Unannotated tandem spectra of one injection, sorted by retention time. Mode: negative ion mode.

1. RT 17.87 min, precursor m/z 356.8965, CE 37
mz,intensity
56.5402,5
60.3675,5
69.7608,5
95.9257,6
112.9859,7
118.6608,5
126.9048,100
230.5124,6
245.4578,5

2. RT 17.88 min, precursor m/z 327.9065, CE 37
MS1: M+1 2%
mz,intensity
126.9049,100

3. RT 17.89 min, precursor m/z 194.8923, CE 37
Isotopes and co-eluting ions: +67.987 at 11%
mz,intensity
126.9048,100
194.8919,4

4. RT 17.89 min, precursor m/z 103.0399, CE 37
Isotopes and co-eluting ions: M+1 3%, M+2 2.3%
mz,intensity
59.0137,100
82.6209,3
96.4729,3
103.0397,6

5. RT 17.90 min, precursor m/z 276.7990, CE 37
mz,intensity
126.9051,100
276.7993,87

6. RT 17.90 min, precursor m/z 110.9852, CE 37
mz,intensity
51.3058,6
60.1859,6
63.4458,6
63.9222,7
65.3264,5
71.6758,17
78.9590,100
104.3134,6

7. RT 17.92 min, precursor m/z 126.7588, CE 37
mz,intensity
126.9050,100
127.0481,1

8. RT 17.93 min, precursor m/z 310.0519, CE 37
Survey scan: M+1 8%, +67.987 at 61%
mz,intensity
53.0072,19
102.0559,100
126.9050,80
170.0436,49
174.0774,35
248.2483,24

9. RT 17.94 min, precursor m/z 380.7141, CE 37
mz,intensity
126.9050,100
380.7141,11

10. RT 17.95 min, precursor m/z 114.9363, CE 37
mz,intensity
50.8361,3
53.2509,4
56.2902,3
57.2264,4
62.9275,3
91.0802,3
94.2289,4
96.1587,3
114.9362,100

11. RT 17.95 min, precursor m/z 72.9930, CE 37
mz,intensity
56.6525,51
72.9930,100

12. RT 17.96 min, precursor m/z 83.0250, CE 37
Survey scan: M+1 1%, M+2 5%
mz,intensity
67.5100,2
69.5104,3
71.6450,10
83.0250,100

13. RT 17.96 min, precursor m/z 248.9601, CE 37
mz,intensity
98.9490,100
112.9856,7
126.9049,10

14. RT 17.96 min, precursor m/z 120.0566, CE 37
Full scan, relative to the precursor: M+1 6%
mz,intensity
50.2070,6
53.7959,7
56.5286,6
56.7072,6
92.5537,6
99.3860,6
107.2306,6
116.1063,6
120.0566,100

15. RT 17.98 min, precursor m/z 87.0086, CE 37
mz,intensity
60.6567,20
61.8486,17
71.0310,100

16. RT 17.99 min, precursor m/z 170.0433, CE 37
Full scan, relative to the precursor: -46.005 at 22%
mz,intensity
66.5852,5
71.3331,4
102.0560,100
106.1269,5

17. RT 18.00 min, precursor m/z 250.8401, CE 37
mz,intensity
100.9461,100
126.9052,12
250.8406,14

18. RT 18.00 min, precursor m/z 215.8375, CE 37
mz,intensity
57.3648,2
69.2622,2
72.3545,3
74.3911,2
90.8228,2
103.3486,2
110.6277,2
126.9051,50
149.0957,2
194.3069,2
196.3433,2
215.8378,100

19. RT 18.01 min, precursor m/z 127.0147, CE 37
mz,intensity
126.9049,100
127.0494,1

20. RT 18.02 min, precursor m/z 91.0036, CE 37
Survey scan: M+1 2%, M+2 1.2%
mz,intensity
55.6844,63
72.5736,100
80.8809,68
88.2569,66

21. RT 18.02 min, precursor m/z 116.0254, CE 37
mz,intensity
56.6610,6
60.2803,6
67.9819,7
70.8625,7
72.3203,7
89.0144,78
91.5978,6
112.6980,7
116.0255,100

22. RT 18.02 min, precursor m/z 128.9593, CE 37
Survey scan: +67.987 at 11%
mz,intensity
71.7779,88
75.3164,87
76.8376,100
82.4123,82
83.9789,94
84.0362,85
85.3810,97
111.7251,86
115.4348,91

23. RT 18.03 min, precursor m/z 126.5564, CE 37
mz,intensity
126.9049,100

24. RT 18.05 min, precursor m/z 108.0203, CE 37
mz,intensity
70.7053,11
72.5014,13
74.3926,13
75.0001,12
90.0096,100
93.3627,13

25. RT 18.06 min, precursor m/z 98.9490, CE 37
mz,intensity
82.9541,5
98.9490,100

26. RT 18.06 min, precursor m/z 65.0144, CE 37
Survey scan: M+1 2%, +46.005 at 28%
mz,intensity
64.0066,5
65.0144,100

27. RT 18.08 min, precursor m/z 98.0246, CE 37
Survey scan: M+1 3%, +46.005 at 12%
mz,intensity
71.8518,55
77.9749,18
98.0247,100

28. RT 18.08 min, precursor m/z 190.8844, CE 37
mz,intensity
50.4869,3
66.1126,2
113.1817,2
127.3121,3
174.8899,26
190.8846,100

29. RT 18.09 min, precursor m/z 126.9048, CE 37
mz,intensity
126.9050,100

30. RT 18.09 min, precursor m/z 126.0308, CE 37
mz,intensity
53.2777,45
56.1163,43
57.8927,43
63.4429,43
64.7061,45
71.5395,100
71.5432,95
73.7001,44
75.6091,40
119.9910,41
126.0308,95

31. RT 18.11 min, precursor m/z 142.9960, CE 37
mz,intensity
52.8039,6
57.4067,7
60.3261,6
61.5304,6
72.5720,8
75.0086,100
105.7086,6
111.4353,7

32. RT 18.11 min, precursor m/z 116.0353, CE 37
mz,intensity
55.7582,8
89.0146,100

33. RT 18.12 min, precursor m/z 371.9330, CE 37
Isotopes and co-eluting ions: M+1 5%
mz,intensity
126.9049,100

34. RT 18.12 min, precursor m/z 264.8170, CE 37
mz,intensity
55.9481,4
98.9490,100
117.0715,4
126.9051,53
160.8739,4

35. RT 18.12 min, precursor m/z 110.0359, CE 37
mz,intensity
57.2315,100
80.9967,83
81.1733,82

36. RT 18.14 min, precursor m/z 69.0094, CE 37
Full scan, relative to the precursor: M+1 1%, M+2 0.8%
mz,intensity
51.0064,4
57.0052,3
69.0095,100

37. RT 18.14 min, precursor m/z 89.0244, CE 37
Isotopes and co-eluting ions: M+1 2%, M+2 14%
mz,intensity
55.0721,10
62.6030,8
67.1756,7
67.2983,7
71.2098,8
72.0735,17
75.7871,8
89.0244,100

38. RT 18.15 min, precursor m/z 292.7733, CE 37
mz,intensity
70.9855,6
126.9051,100
292.7734,36

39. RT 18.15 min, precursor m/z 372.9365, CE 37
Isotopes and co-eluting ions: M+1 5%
mz,intensity
126.9051,100

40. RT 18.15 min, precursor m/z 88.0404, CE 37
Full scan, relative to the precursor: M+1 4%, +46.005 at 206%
mz,intensity
58.2498,60
67.7543,53
88.0402,100

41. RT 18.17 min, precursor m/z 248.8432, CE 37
mz,intensity
98.9491,100
112.9857,6
126.9051,11
248.8436,14

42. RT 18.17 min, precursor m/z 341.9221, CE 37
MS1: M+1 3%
mz,intensity
72.1073,3
126.9049,100

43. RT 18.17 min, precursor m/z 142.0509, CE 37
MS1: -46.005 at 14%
mz,intensity
61.8327,78
73.8480,95
76.0782,100
81.6331,82
86.3387,81
123.1200,93

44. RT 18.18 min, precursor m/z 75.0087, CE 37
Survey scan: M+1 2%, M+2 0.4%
mz,intensity
72.9932,7
75.0089,100

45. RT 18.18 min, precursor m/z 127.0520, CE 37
mz,intensity
126.9051,100

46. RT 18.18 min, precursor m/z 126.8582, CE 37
mz,intensity
126.9049,100

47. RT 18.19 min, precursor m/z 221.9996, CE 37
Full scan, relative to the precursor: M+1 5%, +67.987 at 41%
mz,intensity
71.0139,23
109.0978,3
141.0648,3
154.0123,100
203.8923,3
222.0002,6

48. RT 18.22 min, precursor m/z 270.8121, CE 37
mz,intensity
126.9051,100

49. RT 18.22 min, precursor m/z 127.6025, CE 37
mz,intensity
51.0994,56
51.4297,59
64.0887,58
66.3933,59
71.2411,58
72.4692,100
81.2462,61

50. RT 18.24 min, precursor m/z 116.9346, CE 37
mz,intensity
73.0295,80
90.0098,27
116.9346,100

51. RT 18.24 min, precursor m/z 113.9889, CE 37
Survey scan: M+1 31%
mz,intensity
67.7935,100
88.0318,88

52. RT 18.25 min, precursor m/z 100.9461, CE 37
mz,intensity
84.9513,4
100.9461,100

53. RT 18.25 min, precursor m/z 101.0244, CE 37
mz,intensity
84.9512,100

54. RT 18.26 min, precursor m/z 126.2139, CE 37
mz,intensity
50.9320,82
60.7644,78
90.2827,100

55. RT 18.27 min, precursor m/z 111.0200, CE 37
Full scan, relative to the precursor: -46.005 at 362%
mz,intensity
59.4684,80
59.8724,84
81.5427,87
82.5012,100
92.2748,87

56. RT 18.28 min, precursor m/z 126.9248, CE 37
mz,intensity
126.9051,100

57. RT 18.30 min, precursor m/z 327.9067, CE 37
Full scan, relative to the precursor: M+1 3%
mz,intensity
126.9052,100

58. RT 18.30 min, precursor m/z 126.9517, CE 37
mz,intensity
126.9050,100
127.0513,1

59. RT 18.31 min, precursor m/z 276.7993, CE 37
mz,intensity
126.9050,100
276.7994,87

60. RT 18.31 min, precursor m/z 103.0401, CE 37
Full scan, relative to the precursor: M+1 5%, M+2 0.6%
mz,intensity
59.0137,100
103.0402,16

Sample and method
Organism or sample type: Mus musculus
Instrument: Thermo Q Exactive Plus Orbitrap
Study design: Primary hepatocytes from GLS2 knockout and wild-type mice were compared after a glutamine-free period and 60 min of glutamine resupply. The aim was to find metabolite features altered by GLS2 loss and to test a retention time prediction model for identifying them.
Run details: treatment: 5 mM glutamine resupply after glutamine-free medium; material: primary hepatocytes; time: 60 min after glutamine; genotype: GLS2 knockout; chromatography: Other; HILICpak VT50 2D column (150 mm x 2.0 mm, 5 µm particle size, Shodex, Japan)
Project: GLS2KO vs WT mouse hepatocytes
